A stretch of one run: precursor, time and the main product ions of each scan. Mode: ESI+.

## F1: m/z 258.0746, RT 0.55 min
ms2 = [(218.069, 3), (217.794, 3), (184.073, 6), (164.024, 7), (146.012, 5), (128.070, 3), (125.000, 10), (104.107, 100), (86.097, 3), (60.081, 3)]

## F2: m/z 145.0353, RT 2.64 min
ms2 = [(126.955, 5), (122.019, 100), (121.966, 21), (120.965, 2), (117.070, 5), (104.009, 3), (103.956, 3), (102.970, 2), (97.007, 8), (84.960, 19), (78.997, 2), (62.930, 4)]

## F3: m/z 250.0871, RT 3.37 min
ms2 = [(250.086, 22), (227.957, 5), (227.246, 5), (226.954, 96), (208.943, 100), (203.938, 87), (203.879, 6), (202.120, 24), (186.015, 5), (185.928, 33), (121.977, 5), (113.098, 4), (95.964, 5), (82.915, 4), (71.086, 5)]

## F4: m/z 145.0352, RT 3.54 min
ms2 = [(126.956, 3), (122.964, 3), (122.019, 100), (121.966, 35), (120.965, 7), (117.070, 9), (104.009, 3), (103.955, 6), (97.008, 7), (84.960, 12), (78.997, 2), (62.929, 7), (60.987, 2)]

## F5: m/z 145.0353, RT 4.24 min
ms2 = [(145.035, 2), (122.964, 4), (122.019, 100), (121.966, 43), (120.965, 6), (117.070, 10), (104.009, 4), (103.955, 5), (103.054, 2), (97.008, 7), (84.960, 9), (78.997, 3), (62.929, 9)]

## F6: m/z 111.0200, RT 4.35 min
ms2 = [(98.007, 10), (97.009, 50), (90.947, 3), (89.002, 19), (88.968, 23), (88.952, 7), (88.004, 100), (87.004, 22), (83.049, 4), (77.999, 2), (70.958, 68), (70.942, 23), (69.934, 25), (68.963, 2), (67.054, 4), (55.935, 8), (55.055, 9), (55.018, 2)]

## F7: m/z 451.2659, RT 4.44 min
ms2 = [(451.267, 100), (185.641, 2), (116.636, 2), (93.350, 2), (90.176, 2), (81.542, 2), (65.582, 2)]

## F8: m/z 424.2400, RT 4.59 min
ms2 = [(424.239, 100), (409.140, 4), (329.898, 3), (95.086, 4), (54.083, 3)]

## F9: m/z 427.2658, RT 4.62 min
ms2 = [(427.265, 100), (368.278, 2), (276.232, 1), (217.258, 1), (119.059, 1), (64.059, 1), (64.056, 1)]

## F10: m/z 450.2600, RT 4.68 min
ms2 = [(450.255, 100), (336.948, 12), (295.829, 12), (222.161, 11), (73.089, 10), (65.960, 9)]

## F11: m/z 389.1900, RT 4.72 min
ms2 = [(389.192, 100), (254.318, 7), (173.097, 7), (131.086, 9), (129.055, 12), (119.085, 11), (117.070, 11), (109.065, 7), (105.070, 7), (98.925, 6), (91.054, 7), (81.070, 6), (55.018, 6)]

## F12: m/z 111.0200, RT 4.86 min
ms2 = [(98.007, 7), (97.009, 46), (96.009, 8), (90.948, 5), (89.002, 18), (88.968, 18), (88.952, 10), (88.004, 100), (87.004, 95), (78.999, 5), (77.999, 11), (72.937, 4), (70.958, 47), (70.942, 33), (69.934, 14), (67.055, 4), (55.935, 8), (55.055, 7)]

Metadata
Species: Mus musculus
Acquired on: Q Exactive
Preparation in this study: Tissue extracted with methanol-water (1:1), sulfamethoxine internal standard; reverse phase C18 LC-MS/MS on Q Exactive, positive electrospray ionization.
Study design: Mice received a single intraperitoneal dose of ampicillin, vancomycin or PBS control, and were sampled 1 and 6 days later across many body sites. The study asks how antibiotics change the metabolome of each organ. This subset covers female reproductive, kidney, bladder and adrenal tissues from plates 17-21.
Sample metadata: material: kidney; extract: methanol-water (1:1); sex: female; method: C18 reverse phase, positive ESI, Q Exactive
Data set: ABX 3D Mouse Plates 17-21
